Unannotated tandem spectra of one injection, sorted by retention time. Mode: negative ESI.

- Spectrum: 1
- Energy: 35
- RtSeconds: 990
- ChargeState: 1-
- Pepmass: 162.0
|Ion m/z|Relative intensity|
|:---|:---|
|133.0|999|
|116.9|613|
|118.6|202|
|99.1|154|
|73.0|132|
|61.1|130|
|114.7|118|

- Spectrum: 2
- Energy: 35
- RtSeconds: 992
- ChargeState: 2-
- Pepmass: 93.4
|Ion m/z|Relative intensity|
|:---|:---|
|93.9|999|

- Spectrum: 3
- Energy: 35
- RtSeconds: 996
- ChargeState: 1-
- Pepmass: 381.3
|Ion m/z|Relative intensity|
|:---|:---|
|313.4|999|
|337.5|286|
|363.6|140|
|293.4|122|
|312.2|102|
|334.5|102|
|338.3|80|
|281.3|79|
|235.2|62|
|309.3|61|
|213.1|58|
|340.3|46|
|325.8|42|
|314.6|39|
|336.3|39|
|241.5|37|
|253.4|36|
|198.0|35|

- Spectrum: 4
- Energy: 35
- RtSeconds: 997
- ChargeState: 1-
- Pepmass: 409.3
|Ion m/z|Relative intensity|
|:---|:---|
|341.6|999|
|340.6|384|
|365.4|279|
|389.4|164|
|342.4|147|
|347.5|124|
|391.6|112|
|364.5|110|
|366.6|84|
|255.5|77|
|309.6|58|
|363.3|58|
|388.5|49|
|325.5|48|
|323.1|42|
|208.2|40|
|395.4|40|
|390.3|38|

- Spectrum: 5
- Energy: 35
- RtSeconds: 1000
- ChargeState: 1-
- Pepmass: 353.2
|Ion m/z|Relative intensity|
|:---|:---|
|285.4|999|
|309.4|267|
|308.3|243|
|286.5|184|
|284.3|138|
|335.2|113|
|293.1|91|
|310.3|58|
|307.3|57|
|281.2|48|
|152.3|43|
|283.2|34|
|291.3|28|
|119.0|26|
|139.9|23|
|223.4|21|
|295.3|20|
|164.9|20|

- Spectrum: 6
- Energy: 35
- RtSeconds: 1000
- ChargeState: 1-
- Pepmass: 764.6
|Ion m/z|Relative intensity|
|:---|:---|
|391.5|999|
|628.9|671|
|743.8|621|
|717.9|248|
|335.5|206|
|425.1|194|
|718.8|194|
|695.3|193|
|573.9|191|
|694.6|164|
|588.0|157|
|692.0|137|
|690.9|120|
|475.6|119|
|279.5|109|
|448.4|95|
|707.8|86|
|693.7|83|

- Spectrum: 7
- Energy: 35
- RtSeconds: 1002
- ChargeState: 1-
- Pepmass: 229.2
|Ion m/z|Relative intensity|
|:---|:---|
|183.1|999|
|187.0|461|
|185.1|429|
|186.1|320|
|211.1|316|
|161.1|272|
|157.1|254|
|200.0|222|
|201.9|188|
|197.2|176|
|130.2|157|
|92.8|145|
|229.1|144|
|143.2|105|
|125.2|88|
|113.0|85|
|168.1|82|
|212.3|82|

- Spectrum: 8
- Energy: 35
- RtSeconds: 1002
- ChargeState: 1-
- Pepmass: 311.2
|Ion m/z|Relative intensity|
|:---|:---|
|243.2|999|
|267.1|342|
|293.3|145|
|244.2|133|
|183.1|128|
|149.0|87|
|242.2|85|
|291.1|76|
|252.1|70|
|265.2|57|
|283.4|57|
|129.0|54|
|198.2|53|
|234.0|51|
|210.3|49|
|251.2|43|
|181.2|43|
|152.1|37|

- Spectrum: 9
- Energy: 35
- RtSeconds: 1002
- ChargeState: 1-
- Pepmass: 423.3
|Ion m/z|Relative intensity|
|:---|:---|
|355.4|999|
|354.5|582|
|356.5|183|
|379.6|137|
|361.2|94|
|366.6|84|
|349.0|72|
|378.2|68|
|311.3|61|
|293.2|60|
|227.2|59|
|282.1|54|
|351.4|52|
|363.5|51|
|396.2|46|
|353.6|45|
|337.4|44|
|350.4|44|

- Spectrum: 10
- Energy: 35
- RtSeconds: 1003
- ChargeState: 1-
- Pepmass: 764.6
|Ion m/z|Relative intensity|
|:---|:---|
|391.5|999|
|573.5|352|
|627.2|326|
|744.6|258|
|743.8|248|
|719.0|199|
|570.0|193|
|732.6|189|
|392.3|173|
|700.9|155|
|588.0|153|
|460.6|139|
|719.9|137|
|425.1|130|
|547.5|126|
|593.0|126|
|708.6|125|
|697.5|122|

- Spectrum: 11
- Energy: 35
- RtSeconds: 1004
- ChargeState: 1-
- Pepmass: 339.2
|Ion m/z|Relative intensity|
|:---|:---|
|271.3|999|
|295.3|443|
|270.5|413|
|272.2|270|
|182.9|183|
|319.3|107|
|321.6|105|
|254.2|101|
|163.0|89|
|202.8|88|
|184.1|80|
|221.0|74|
|141.2|62|
|163.9|57|
|293.3|53|
|309.1|53|
|167.0|52|
|223.2|48|

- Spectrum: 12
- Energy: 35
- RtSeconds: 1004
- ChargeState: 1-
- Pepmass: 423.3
|Ion m/z|Relative intensity|
|:---|:---|
|355.4|999|
|354.3|277|
|405.5|207|
|377.5|149|
|379.4|149|
|378.6|144|
|356.4|131|
|395.4|103|
|380.0|87|
|206.1|79|
|323.3|62|
|361.5|57|
|319.1|44|
|197.1|43|
|211.2|40|
|309.3|38|
|339.3|38|
|380.7|35|

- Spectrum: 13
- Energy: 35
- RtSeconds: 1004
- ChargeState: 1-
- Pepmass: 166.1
|Ion m/z|Relative intensity|
|:---|:---|
|122.0|999|
|120.9|750|
|123.1|556|
|96.8|396|
|99.0|389|
|147.0|357|
|137.0|209|
|80.9|159|
|135.6|149|

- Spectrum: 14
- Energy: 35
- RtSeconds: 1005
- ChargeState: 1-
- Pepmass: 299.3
|Ion m/z|Relative intensity|
|:---|:---|
|231.0|999|
|253.4|793|
|232.0|373|
|237.1|195|
|279.0|144|
|267.6|99|
|227.4|99|
|179.3|98|
|239.3|97|
|280.6|94|
|243.3|93|
|213.2|93|
|241.1|79|
|254.9|78|
|256.3|76|
|255.5|72|
|185.0|71|
|193.0|62|

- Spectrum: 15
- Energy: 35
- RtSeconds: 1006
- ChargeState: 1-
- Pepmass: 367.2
|Ion m/z|Relative intensity|
|:---|:---|
|299.3|999|
|322.4|178|
|300.3|172|
|323.4|84|
|279.5|70|
|281.3|66|
|309.5|56|
|335.2|53|
|321.1|52|
|255.4|49|
|305.3|41|
|339.3|38|
|349.5|35|
|297.3|33|
|239.4|32|
|320.1|30|
|294.4|30|
|240.2|28|

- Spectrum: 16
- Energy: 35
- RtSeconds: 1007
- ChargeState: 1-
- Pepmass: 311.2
|Ion m/z|Relative intensity|
|:---|:---|
|243.3|999|
|267.1|324|
|182.9|324|
|242.6|251|
|244.2|124|
|266.2|120|
|249.2|97|
|239.4|92|
|296.1|91|
|291.0|79|
|183.9|67|
|241.1|64|
|253.3|61|
|268.4|55|
|269.3|52|
|265.3|52|
|175.0|48|
|171.0|45|

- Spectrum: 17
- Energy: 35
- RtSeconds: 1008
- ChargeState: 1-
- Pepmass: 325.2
|Ion m/z|Relative intensity|
|:---|:---|
|257.2|999|
|281.3|248|
|258.3|173|
|183.1|145|
|280.1|112|
|308.3|96|
|96.9|90|
|241.2|77|
|282.5|73|
|256.4|66|
|170.0|60|
|239.2|50|
|265.2|50|
|221.2|49|
|115.1|46|
|197.0|41|
|225.1|41|
|263.5|40|

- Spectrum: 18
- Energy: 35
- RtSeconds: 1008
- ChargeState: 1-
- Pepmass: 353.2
|Ion m/z|Relative intensity|
|:---|:---|
|285.2|999|
|308.2|187|
|284.4|182|
|309.4|150|
|281.3|107|
|307.0|92|
|286.2|77|
|219.1|60|
|293.3|53|
|326.0|50|
|239.2|48|
|310.4|44|
|253.4|43|
|167.0|41|
|267.3|38|
|235.9|34|
|317.6|32|
|217.1|27|

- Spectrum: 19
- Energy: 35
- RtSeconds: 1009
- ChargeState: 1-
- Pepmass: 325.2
|Ion m/z|Relative intensity|
|:---|:---|
|257.2|999|
|256.5|195|
|281.2|116|
|183.1|111|
|258.2|106|
|308.4|86|
|283.5|76|
|141.1|67|
|280.4|67|
|307.4|59|
|255.1|57|
|263.2|53|
|240.1|50|
|225.2|43|
|305.5|40|
|278.4|36|
|188.1|35|
|304.4|34|

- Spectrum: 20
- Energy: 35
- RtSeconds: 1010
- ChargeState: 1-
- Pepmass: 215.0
|Ion m/z|Relative intensity|
|:---|:---|
|215.2|999|
|169.3|633|
|171.1|583|
|197.2|308|
|187.2|210|
|170.1|186|
|140.6|163|
|153.2|156|
|188.3|103|
|126.9|102|
|146.9|99|
|142.2|93|
|114.9|70|
|183.2|60|
|128.9|56|
|144.1|49|
|143.2|47|
|156.1|30|

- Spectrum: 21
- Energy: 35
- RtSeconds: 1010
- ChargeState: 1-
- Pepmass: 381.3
|Ion m/z|Relative intensity|
|:---|:---|
|313.3|999|
|314.3|200|
|337.4|122|
|335.4|98|
|336.4|76|
|363.3|61|
|338.3|49|
|312.3|32|
|227.4|25|
|319.4|24|
|339.1|24|
|242.3|23|
|183.3|23|
|331.0|23|
|321.5|21|
|185.0|21|
|364.6|20|
|210.9|18|

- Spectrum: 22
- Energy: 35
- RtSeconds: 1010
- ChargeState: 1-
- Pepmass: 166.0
|Ion m/z|Relative intensity|
|:---|:---|
|123.0|999|
|120.9|327|
|136.1|233|
|98.1|214|
|137.0|132|
|98.7|129|
|106.9|129|
|84.9|123|
|80.8|93|
|96.9|83|
|140.8|74|
|69.0|56|
|147.0|55|
|93.0|53|
|122.1|40|
|139.1|39|
|79.7|36|
|110.1|32|

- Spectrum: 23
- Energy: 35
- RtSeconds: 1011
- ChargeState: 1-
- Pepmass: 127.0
|Ion m/z|Relative intensity|
|:---|:---|
|84.9|999|
|68.8|161|
|55.2|80|
|111.0|77|
|84.1|50|
|99.0|48|

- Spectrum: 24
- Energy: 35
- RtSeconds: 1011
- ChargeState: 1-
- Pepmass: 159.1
|Ion m/z|Relative intensity|
|:---|:---|
|114.9|999|
|113.0|744|
|130.9|558|
|140.9|475|
|101.0|400|
|117.0|381|
|115.9|131|
|89.9|119|
|132.0|79|

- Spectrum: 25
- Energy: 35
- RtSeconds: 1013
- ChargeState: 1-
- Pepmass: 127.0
|Ion m/z|Relative intensity|
|:---|:---|
|84.7|999|
|68.9|248|
|83.1|124|
|95.2|107|
|99.2|61|

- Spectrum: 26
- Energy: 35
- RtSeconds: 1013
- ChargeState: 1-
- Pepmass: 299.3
|Ion m/z|Relative intensity|
|:---|:---|
|231.1|999|
|253.5|362|
|281.4|209|
|230.0|191|
|256.2|144|
|239.2|141|
|237.4|124|
|255.2|124|
|280.3|112|
|227.3|110|
|139.1|107|
|268.2|104|
|267.3|77|
|199.4|67|
|270.9|65|
|215.5|65|
|178.1|51|
|257.1|47|

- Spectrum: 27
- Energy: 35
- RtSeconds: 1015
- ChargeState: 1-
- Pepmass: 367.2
|Ion m/z|Relative intensity|
|:---|:---|
|299.2|999|
|323.5|73|
|300.3|62|
|280.8|45|
|295.4|31|
|349.3|29|
|231.2|28|
|321.3|25|
|320.3|23|
|306.9|20|
|322.4|19|
|339.5|19|
|157.3|18|
|307.7|17|
|223.0|15|
|267.3|14|
|325.3|11|
|284.0|11|

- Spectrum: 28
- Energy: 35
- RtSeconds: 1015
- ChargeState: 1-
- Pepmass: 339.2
|Ion m/z|Relative intensity|
|:---|:---|
|271.4|999|
|183.0|391|
|272.6|361|
|294.3|320|
|184.0|239|
|321.3|208|
|270.5|190|
|295.5|146|
|277.4|123|
|241.0|108|
|267.4|106|
|163.1|93|
|308.5|93|
|278.2|89|
|265.4|89|
|139.0|70|
|279.4|65|
|135.3|62|

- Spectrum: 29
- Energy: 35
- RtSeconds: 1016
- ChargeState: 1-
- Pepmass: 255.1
|Ion m/z|Relative intensity|
|:---|:---|
|187.1|999|
|211.1|275|
|238.4|135|
|194.9|130|
|212.2|130|
|141.0|79|
|186.0|79|
|150.9|76|
|213.1|69|
|183.0|67|
|155.0|62|
|235.3|56|
|237.1|53|
|209.0|46|
|199.1|45|
|198.5|44|
|229.1|44|
|193.3|42|

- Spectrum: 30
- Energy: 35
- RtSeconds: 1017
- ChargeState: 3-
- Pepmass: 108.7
|Ion m/z|Relative intensity|
|:---|:---|
|108.0|999|

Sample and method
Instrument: Thermo LTQ XL
Study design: Untargeted lipidomics of plasma from normal mice and KPC spontaneous pancreatic cancer mice, to find plasma lipid biomarkers for pancreatic cancer. Pooled QC samples were run with the study samples, in positive and negative ion modes.
Preparation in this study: Bligh-Dyer chloroform/methanol extraction of 50 µL plasma, dried and redissolved in methanol; reversed-phase C18 LC, LTQ-Orbitrap XL, positive and negative modes; Compound Discoverer 3.3.
Run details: run type: pooled QC; chromatography: Reversed phase; Agilent Pursuit 5 C18 (150 x 2.1mm, 5um); material: Blood (plasma)
Title: Development of Novel Pancreatic Cancer Diagnostic Biomarkers via Lipidomic Profiling - Untargeted metabolomics in mice plasma
Repository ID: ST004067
